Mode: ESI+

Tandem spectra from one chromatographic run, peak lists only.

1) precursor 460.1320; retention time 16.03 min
460.133 100
418.120 59
376.100 52
306.124 21
305.996 20
97.033 20
377.109 17
419.127 17
364.104 16
390.085 15
320.005 14
279.003 14
390.118 13
141.986 11

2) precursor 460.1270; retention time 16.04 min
418.120 100
460.130 98
390.086 35
376.104 28
419.128 22
364.108 20
278.979 17
442.121 15
366.104 15
292.987 14
306.118 13
278.996 13
334.018 12
305.986 12

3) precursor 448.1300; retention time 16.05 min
406.118 100
390.089 44
407.119 27
408.115 17
266.983 17
388.107 14
334.030 13
364.106 10
292.987 8
320.002 8
224.967 8
141.984 8
277.986 6
417.026 5

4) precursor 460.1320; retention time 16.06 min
460.125 100
418.111 58
376.099 57
419.121 46
390.088 40
305.995 32
306.122 32
224.969 28
432.156 28
364.106 22
226.972 19
407.120 18
195.992 16
393.073 16

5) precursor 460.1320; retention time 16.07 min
460.128 100
418.117 76
305.992 46
306.112 39
432.148 25
442.148 23
436.108 22
391.091 21
419.128 20
301.991 18
374.007 17
420.117 17
141.979 16
400.103 16

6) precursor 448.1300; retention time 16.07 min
406.114 100
407.125 29
364.103 22
388.114 17
266.980 14
390.095 14
408.120 12
348.033 10
292.983 9
320.011 7
248.970 7
141.979 7
225.047 6
151.022 6

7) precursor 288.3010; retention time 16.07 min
88.080 100
106.091 86
70.068 65
288.300 51
270.283 17
207.024 16
102.094 14
193.116 12
107.089 11
248.990 10
71.091 10
190.073 7
146.067 7
120.058 7

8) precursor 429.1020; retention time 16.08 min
147.070 100
73.050 45
149.049 41
376.082 35
148.074 32
325.026 25
342.025 18
325.009 17
149.070 17
208.045 16
305.993 16
233.029 15
292.991 15
293.995 14

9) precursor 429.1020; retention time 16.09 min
147.070 100
73.051 79
324.988 64
371.167 33
148.070 31
292.978 30
376.071 23
350.092 23
341.022 20
209.018 19
95.090 19
149.054 18
378.053 17
95.988 16

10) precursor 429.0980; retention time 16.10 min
147.069 100
149.050 99
324.993 54
73.050 37
341.033 37
306.133 26
95.091 25
292.985 23
326.000 21
74.053 19
277.991 18
252.967 17
378.077 15
148.071 14

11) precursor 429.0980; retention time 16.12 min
147.071 100
73.050 49
207.036 47
324.999 44
149.049 32
390.089 28
341.031 23
293.987 23
140.969 18
264.986 13
225.053 13
224.974 12
191.014 12
343.004 11

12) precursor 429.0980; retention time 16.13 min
147.070 100
324.998 41
73.052 39
149.050 38
341.029 25
305.998 24
325.997 19
326.985 16
350.089 14
238.245 13
149.065 13
376.075 13
109.106 12
319.001 12

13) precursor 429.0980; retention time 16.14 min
147.072 100
149.050 73
73.051 63
341.021 38
324.991 28
376.072 23
95.092 17
253.954 16
251.951 14
207.038 14
326.986 13
292.985 13
372.110 11
178.976 11

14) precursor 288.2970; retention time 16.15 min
88.079 100
106.091 88
288.293 60
70.068 50
214.120 16
250.975 15
179.007 9
270.294 8
151.126 8
102.098 6
254.934 6
248.993 6
71.088 5
270.967 5

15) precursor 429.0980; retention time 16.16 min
147.071 100
149.055 50
324.991 32
341.026 27
73.050 25
326.997 25
148.072 18
207.036 14
208.044 14
209.123 11
191.005 10
252.971 8
139.979 7
209.043 7

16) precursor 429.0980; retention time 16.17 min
147.072 100
73.049 66
149.051 49
131.082 36
324.986 35
376.073 27
292.987 20
348.029 19
207.046 19
88.957 16
79.061 13
341.034 13
263.969 12
149.064 12

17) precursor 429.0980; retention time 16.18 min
147.068 100
324.997 55
73.051 52
149.051 38
326.990 36
325.987 31
109.103 27
191.005 24
376.066 21
193.029 19
252.958 19
207.049 19
95.088 18
413.108 16

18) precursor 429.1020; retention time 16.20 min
147.071 100
73.050 76
149.050 58
131.037 32
292.981 27
324.994 25
141.986 22
390.233 22
341.034 22
376.072 19
148.070 18
334.027 17
307.003 16
207.029 15

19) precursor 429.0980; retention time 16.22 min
147.069 100
73.051 68
149.050 66
324.999 37
341.037 27
390.092 25
109.104 25
326.987 23
376.063 21
95.089 20
252.955 18
150.055 16
407.087 15
131.033 13

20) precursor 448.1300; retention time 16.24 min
406.118 100
407.119 27
364.102 21
292.980 17
224.968 16
320.006 14
390.081 14
408.124 12
183.996 12
266.981 11
141.982 11
388.104 11
305.977 10
306.996 9

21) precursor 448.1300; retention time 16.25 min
406.118 100
407.123 33
408.119 14
388.110 13
391.081 13
364.106 13
305.993 13
163.081 10
292.982 9
141.985 9
251.955 8
294.000 7
294.972 7
409.121 7

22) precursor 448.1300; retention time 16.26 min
406.116 100
390.089 23
364.105 20
388.110 16
407.122 15
292.982 14
224.968 14
266.977 12
305.983 12
448.130 12
148.070 10
393.082 10
223.011 9
350.030 9

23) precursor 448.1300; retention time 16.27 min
406.117 100
390.083 22
364.105 17
408.118 16
388.111 15
305.992 12
407.126 9
306.988 8
334.015 7
225.960 7
292.982 7
266.982 6
169.983 6
252.963 6

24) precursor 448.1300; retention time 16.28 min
406.116 100
407.114 35
141.982 31
292.988 25
408.110 24
390.093 19
388.105 18
266.978 18
364.101 18
306.998 17
320.008 16
147.070 10
293.984 10
292.970 10

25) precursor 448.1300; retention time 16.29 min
406.119 100
364.102 22
408.112 19
407.127 19
390.092 16
73.050 11
292.979 11
308.993 10
326.993 10
192.990 9
388.105 8
392.080 6
266.979 6
223.004 6

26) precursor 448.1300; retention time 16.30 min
406.118 100
407.124 39
292.982 24
408.115 23
266.979 18
147.070 10
388.114 10
141.982 10
293.985 9
320.009 8
305.988 8
366.106 7
193.006 7
321.010 7

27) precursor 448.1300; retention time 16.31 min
406.119 100
364.112 16
408.118 15
407.121 13
306.996 12
73.051 11
390.087 11
392.083 11
305.992 10
147.072 9
209.037 9
320.008 9
207.036 8
292.967 7

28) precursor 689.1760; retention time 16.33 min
689.174 100
648.370 2
632.363 2
632.332 1
650.389 1
634.348 1
649.399 1
609.426 1

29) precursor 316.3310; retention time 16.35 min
88.079 100
106.091 94
316.332 47
70.068 27
71.090 18
85.103 11
298.326 9
102.091 8
98.097 6
169.988 6
172.972 6
88.955 6
83.067 5
100.079 5

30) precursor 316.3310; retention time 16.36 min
88.080 100
106.091 87
316.331 68
70.069 36
102.098 12
85.106 8
71.087 7
73.032 7
130.975 7
107.096 6
91.056 6
126.962 5
213.085 5
86.063 5

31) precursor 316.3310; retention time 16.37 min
106.090 100
88.080 98
316.327 75
70.069 66
89.083 23
102.095 19
298.316 16
85.105 15
162.907 12
314.321 8
107.086 7
272.306 5
238.123 5
268.123 5

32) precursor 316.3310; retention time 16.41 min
106.090 100
88.080 99
316.330 47
298.320 35
95.082 14
89.083 12
70.065 9
102.095 8
145.102 7
93.070 7
71.072 6
108.093 6
70.072 6
272.302 5

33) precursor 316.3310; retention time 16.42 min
88.080 100
316.328 79
106.091 59
70.068 23
298.316 16
89.082 15
102.094 14
71.089 10
85.107 6
273.297 6
172.115 5
299.326 5
302.155 5
71.063 4

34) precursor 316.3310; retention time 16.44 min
88.079 100
106.092 98
316.329 78
298.317 31
70.069 28
102.091 23
115.973 11
86.061 9
89.086 7
254.289 7
102.102 7
198.098 7
236.104 6
144.109 5

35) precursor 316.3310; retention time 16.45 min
106.090 100
88.079 76
316.330 66
70.068 62
298.322 25
102.095 17
169.108 8
86.065 5
183.135 4
164.106 4
272.285 4
107.098 4
239.109 4
199.132 3

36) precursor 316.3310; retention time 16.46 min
88.080 100
106.090 78
316.330 54
70.070 22
298.312 14
299.327 11
85.106 10
102.099 8
71.091 5
272.310 5
107.073 4
273.310 4
124.098 4
176.102 3

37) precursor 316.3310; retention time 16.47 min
88.081 100
316.329 64
106.090 62
70.070 35
298.317 27
102.095 21
107.063 11
89.081 7
85.107 5
251.145 5
235.112 4
171.013 4
228.178 4
107.094 3

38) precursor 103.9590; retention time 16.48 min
93.061 100
65.042 87
77.042 71
79.055 63
66.053 27
78.038 16
92.049 16
67.059 15
92.055 15

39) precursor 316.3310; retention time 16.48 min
316.328 100
88.080 93
106.091 85
298.322 39
70.070 35
102.094 14
213.124 10
299.319 8
69.923 7
108.090 6
89.084 6
148.025 6
165.985 5
236.118 5

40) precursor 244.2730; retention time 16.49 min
124.092 100
148.091 17
107.064 13
83.064 4

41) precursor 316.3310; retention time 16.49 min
316.330 100
88.079 100
106.090 67
70.069 30
298.314 18
102.095 13
272.301 9
263.128 8
299.324 7
237.123 7
71.086 6
213.117 5
86.061 3
67.057 3

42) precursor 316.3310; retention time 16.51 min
316.329 100
88.081 73
106.089 55
70.069 33
102.096 24
298.320 15
71.091 13
213.123 10
77.048 8
106.109 7
276.130 6
99.121 5
272.308 4
107.093 4

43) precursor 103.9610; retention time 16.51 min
93.060 100
92.053 80
65.042 78
78.039 33
91.049 17
92.039 11
77.041 9
66.050 9
67.058 9
79.046 9
79.061 9

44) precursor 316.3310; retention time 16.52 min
316.328 100
106.092 98
88.079 92
298.320 41
70.068 25
102.097 17
85.110 11
298.355 7
71.090 6
236.110 6
107.099 5
235.112 5
278.143 5
89.057 4

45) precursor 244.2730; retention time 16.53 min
124.092 100
148.094 15
107.064 11
83.064 4

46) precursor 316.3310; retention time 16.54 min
88.080 100
316.327 91
106.090 82
70.068 32
71.089 19
299.328 18
298.292 13
102.097 13
298.322 10
107.094 9
250.940 8
71.074 6
254.288 6
278.151 6

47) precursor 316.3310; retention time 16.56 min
106.091 100
88.080 97
316.329 92
298.319 29
70.068 28
102.095 22
71.085 14
71.071 10
86.062 6
213.111 5
213.128 5
94.065 5
91.057 4
95.092 4

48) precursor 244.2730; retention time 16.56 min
124.091 100
148.093 12
107.065 11
83.063 6
125.095 5

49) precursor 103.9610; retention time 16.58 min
92.052 100
65.042 66
93.063 36
80.057 26
77.043 16
66.053 12
91.054 11
66.047 10
78.036 9
68.055 7

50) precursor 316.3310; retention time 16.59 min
316.329 100
88.080 72
106.089 39
70.069 27
102.096 9
298.317 9
85.105 8
299.329 7
272.296 5
86.110 5
71.071 5
107.093 4
222.094 4
278.152 4

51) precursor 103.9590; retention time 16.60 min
92.054 100
77.041 47
65.041 23
78.038 22
79.060 12
93.059 11
93.069 9
80.057 8
91.047 8

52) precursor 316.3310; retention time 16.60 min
88.080 100
316.329 89
106.090 60
70.070 30
102.096 27
298.324 21
299.326 7
272.307 7
212.105 6
213.120 5
287.140 5
192.099 4
254.287 3
118.094 3

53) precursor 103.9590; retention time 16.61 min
77.043 100
92.053 96
65.043 78
93.065 53
66.052 45
93.056 36
77.037 34
78.038 27
89.039 15
80.062 14
79.054 13
79.061 13

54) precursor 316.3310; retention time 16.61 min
316.328 100
106.091 54
88.080 50
102.095 23
70.068 20
298.321 16
299.319 10
256.264 5
89.084 4
107.097 3
256.096 3
278.141 3
100.077 3
213.123 3

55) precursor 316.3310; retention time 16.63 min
88.079 100
316.329 76
106.090 52
70.069 27
102.095 19
298.316 17
85.103 8
89.082 7
272.304 6
104.075 5
143.092 5
185.109 4
261.112 4
213.117 4

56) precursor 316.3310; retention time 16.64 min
316.328 100
88.080 92
106.090 56
298.318 30
70.069 24
102.095 18
85.104 9
254.290 7
85.114 5
236.110 4
71.095 4
71.077 4
86.065 4
299.292 3

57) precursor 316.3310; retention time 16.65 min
316.329 100
88.080 80
106.091 78
298.319 39
70.070 38
102.095 16
236.119 10
299.323 7
71.089 7
71.070 6
102.880 5
235.091 5
70.101 4
107.097 4

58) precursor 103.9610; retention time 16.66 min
92.053 100
93.062 35
77.041 17
78.037 15
66.051 15
80.057 15
65.045 9
65.029 7
89.039 7
79.061 7

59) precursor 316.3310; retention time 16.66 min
316.330 100
88.079 64
106.090 63
298.318 34
70.070 20
102.095 7
272.293 7
68.052 5
254.292 5
89.085 4
85.107 3
71.087 3
82.077 3
255.291 3

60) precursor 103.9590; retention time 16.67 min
65.042 100
93.063 97
66.047 31
67.061 29
67.053 17
78.037 14
57.059 13
77.040 11
77.045 11
92.052 11
93.872 11
94.084 11
80.050 11

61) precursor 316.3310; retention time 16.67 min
88.080 100
316.331 77
106.091 59
70.069 31
298.322 30
102.095 11
299.321 8
89.081 7
213.129 5
254.308 3

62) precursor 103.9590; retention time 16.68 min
92.055 100
93.061 94
65.041 72
67.057 35
77.044 29
78.042 19
80.054 13
74.017 9
66.036 9
79.059 9
81.059 9
66.053 8
71.939 8

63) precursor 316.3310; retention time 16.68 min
316.329 100
88.080 78
106.090 53
70.069 22
102.095 21
298.321 14
85.106 10
299.316 6
86.064 5
299.345 4
213.115 4
91.056 4
198.100 3
107.093 3

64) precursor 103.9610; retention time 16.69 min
65.041 100
93.061 84
92.053 55
78.038 53
80.054 33
91.047 26
66.049 25
91.058 24
80.063 22
75.032 18
93.080 15
98.127 14
79.062 12
94.068 10

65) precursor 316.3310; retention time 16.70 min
316.331 100
88.079 92
106.092 43
298.319 23
70.069 22
102.095 15
299.323 8
102.104 7
254.286 6
85.104 5
107.093 3
300.323 3

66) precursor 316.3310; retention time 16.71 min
316.327 100
88.080 78
106.090 64
298.316 28
70.069 25
102.095 18
85.105 9
238.118 7
107.092 5
91.059 4
71.090 4
89.083 4
114.094 3
254.295 3

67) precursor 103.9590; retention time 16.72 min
93.061 100
92.053 100
65.043 59
77.043 44
79.059 42
67.058 20
61.010 12
67.066 12
75.021 10
79.049 10
95.073 10
80.053 9

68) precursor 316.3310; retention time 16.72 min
88.080 100
106.090 91
316.331 91
70.069 33
298.320 32
251.123 14
107.095 10
89.083 10
85.105 8
102.099 8
254.291 8
237.117 6
85.065 5
71.098 4

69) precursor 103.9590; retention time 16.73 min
92.055 100
93.062 65
80.052 19
65.040 18
77.042 18
79.055 16
67.044 13
67.056 10
91.061 9

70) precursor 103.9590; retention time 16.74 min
93.058 100
65.042 70
80.052 26
92.053 25
79.055 25
77.049 17
91.056 15
81.060 14
67.059 13
67.040 12
89.042 12
91.045 12
67.049 12

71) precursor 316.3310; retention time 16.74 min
316.331 100
88.079 99
106.091 59
298.318 29
102.095 24
70.070 22
299.324 14
253.281 7
85.102 6
300.317 4
236.099 4
272.298 4
272.311 4
213.115 4

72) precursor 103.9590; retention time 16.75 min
92.052 100
65.042 32
77.046 16
79.060 12
77.035 11
67.060 11
93.058 10
80.055 7
66.049 5

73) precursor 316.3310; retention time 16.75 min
316.328 100
88.079 78
106.090 42
102.095 27
298.319 18
70.070 16
70.063 10
299.312 7
89.085 6
238.119 6
194.107 4
219.089 4
104.083 4
98.093 4

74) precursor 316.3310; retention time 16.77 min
88.080 100
316.327 95
106.089 35
102.094 27
70.068 17
298.315 14
299.320 8
278.150 7
85.106 5
107.092 5
149.135 3
216.111 3
242.164 3

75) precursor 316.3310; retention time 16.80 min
88.080 100
106.090 57
316.329 50
70.067 29
203.089 26
298.317 21
102.095 20
89.084 15
102.138 11
263.121 9
198.098 9
213.117 9
71.089 8
236.107 7

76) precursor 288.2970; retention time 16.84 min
88.080 100
288.297 57
102.090 23
70.071 17
270.293 15
102.098 14
102.101 12
106.090 9
85.106 8
71.090 8
244.270 8
88.102 7
98.097 5
132.992 5

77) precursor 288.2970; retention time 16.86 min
288.296 100
88.080 79
70.070 68
106.091 46
270.289 37
85.102 36
248.997 23
102.093 20
124.087 17
250.988 14
271.299 13
108.078 9
145.989 9
176.987 8

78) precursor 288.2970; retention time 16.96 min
88.079 100
106.089 97
288.296 47
250.973 19
270.285 18
268.982 13
242.259 9
104.058 8
222.909 8
222.960 8
271.285 7
250.002 7
204.092 6
210.232 6
